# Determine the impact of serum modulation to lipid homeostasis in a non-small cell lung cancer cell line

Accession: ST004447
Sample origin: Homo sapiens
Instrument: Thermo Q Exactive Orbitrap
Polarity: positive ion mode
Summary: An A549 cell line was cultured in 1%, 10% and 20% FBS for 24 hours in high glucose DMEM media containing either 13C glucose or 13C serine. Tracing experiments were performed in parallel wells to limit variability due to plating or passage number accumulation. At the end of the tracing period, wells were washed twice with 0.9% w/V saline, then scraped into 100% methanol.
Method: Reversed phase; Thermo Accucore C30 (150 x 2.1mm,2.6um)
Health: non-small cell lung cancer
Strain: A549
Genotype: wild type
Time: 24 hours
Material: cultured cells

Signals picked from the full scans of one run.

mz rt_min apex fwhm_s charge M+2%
716.618 24.28 2.3e5 7 1 -
1314.362 24.34 3.6e5 7 2 -
1313.860 24.37 2.2e5 7 - -
943.841 24.37 1.5e5 19 1 -
945.849 24.41 1.1e5 17 1 -
917.827 24.42 2.3e5 8 - -
1005.866 24.42 1.6e5 15 1 -
931.772 24.42 1.3e5 6 - -
910.781 24.44 1.0e6 7 1 44
910.842 24.44 6.4e5 10 - -
934.862 24.44 1.6e5 5 1 -
848.629 24.44 1.5e5 48 - -
923.745 24.44 1.2e5 5 - -
961.801 24.44 1.1e5 9 - -
936.788 24.44 1.1e5 7 - -
926.816 24.45 7.4e5 9 1 -
963.868 24.45 4.2e5 7 1 -
926.756 24.45 2.7e5 7 1 41
923.887 24.45 2.2e5 16 - -
962.804 24.45 1.2e5 7 - -
911.845 24.46 8.2e5 9 1 -
952.832 24.46 6.9e5 9 - -
907.772 24.46 4.2e5 7 1 47
969.888 24.46 3.1e5 9 1 81
925.893 24.46 1.9e5 7 - -
888.443 24.46 1.2e5 45 - -
922.820 24.46 1.0e5 11 - -
917.866 24.47 1.1e6 14 1 73
965.875 24.47 4.7e5 9 1 91
927.899 24.47 1.8e5 15 - -
850.250 24.47 1.3e5 26 - -
918.806 24.47 1.1e5 6 - -
397.237 24.47 1.1e5 19 - -
1206.330 24.47 1.0e5 25 - -
909.839 24.48 1.0e6 10 - -
929.826 24.48 9.5e5 10 1 -
881.757 24.48 7.2e5 8 1 37
894.799 24.48 7.0e5 9 - -
892.793 24.48 6.3e5 9 1 -
896.805 24.48 6.1e5 9 1 -
606.544 24.48 5.1e5 7 1 -
937.852 24.48 4.4e5 8 - -
921.880 24.48 4.1e5 14 1 -
900.798 24.48 3.8e5 5 1 -
900.739 24.48 3.4e5 9 1 -
888.780 24.48 3.4e5 7 - -
642.323 24.48 3.0e5 901 - -
603.534 24.48 2.2e5 8 1 -
704.210 24.48 1.5e5 47 - -
914.792 24.48 1.5e5 16 1 73
924.890 24.48 1.5e5 16 - -
920.812 24.48 1.4e5 8 - -
951.899 24.48 1.3e5 5 - -
975.909 24.48 1.2e5 5 - -
898.733 24.48 1.2e5 6 - -
972.896 24.48 1.1e5 6 - -
907.902 24.49 3.3e5 8 1 -
1007.872 24.49 3.1e5 14 1 109
943.873 24.49 3.1e5 7 1 58
1354.867 24.49 2.5e5 6 - -
947.885 24.49 1.8e5 7 1 86
906.759 24.49 1.7e5 7 - -
973.903 24.49 1.4e5 6 - -
929.906 24.49 1.2e5 7 - -
764.571 24.49 1.2e5 9 - -
926.896 24.49 1.1e5 7 - -
424.363 24.49 1.0e5 114 - -
702.213 24.50 3.3e5 947 - -
1011.886 24.50 2.6e5 13 1 -
1355.369 24.50 1.6e5 10 - -
762.217 24.50 1.2e5 27 - -
903.890 24.51 9.4e5 8 1 66
939.859 24.51 5.3e5 7 1 77
890.786 24.51 4.7e5 9 1 -
895.802 24.51 4.1e5 8 - -
898.812 24.51 3.4e5 9 1 52
889.785 24.51 3.2e5 7 - -
897.729 24.51 1.7e5 9 - -
902.747 24.51 1.7e5 10 - -
1035.894 24.51 1.1e5 5 - -
1351.370 24.52 6.4e5 7 2 -
938.856 24.52 3.4e5 8 - -
935.849 24.52 3.2e5 10 1 -
577.517 24.52 3.1e5 8 1 -
590.562 24.52 2.4e5 8 1 -
1010.882 24.52 2.2e5 14 - -
1004.863 24.52 2.0e5 14 - -
1350.370 24.52 1.9e5 11 2 -
586.549 24.52 1.8e5 7 - -
790.588 24.53 2.5e5 847 - -
856.745 24.53 2.4e5 9 - -
588.555 24.53 2.3e5 9 1 -
909.910 24.53 2.1e5 8 - -
592.568 24.53 1.8e5 9 - -
919.840 24.53 1.6e5 11 - -
587.551 24.53 1.6e5 5 - -
874.723 24.53 1.5e5 6 - -
604.347 24.53 1.4e5 46 - -
911.916 24.53 1.3e5 7 - -
594.574 24.53 1.2e5 7 - -
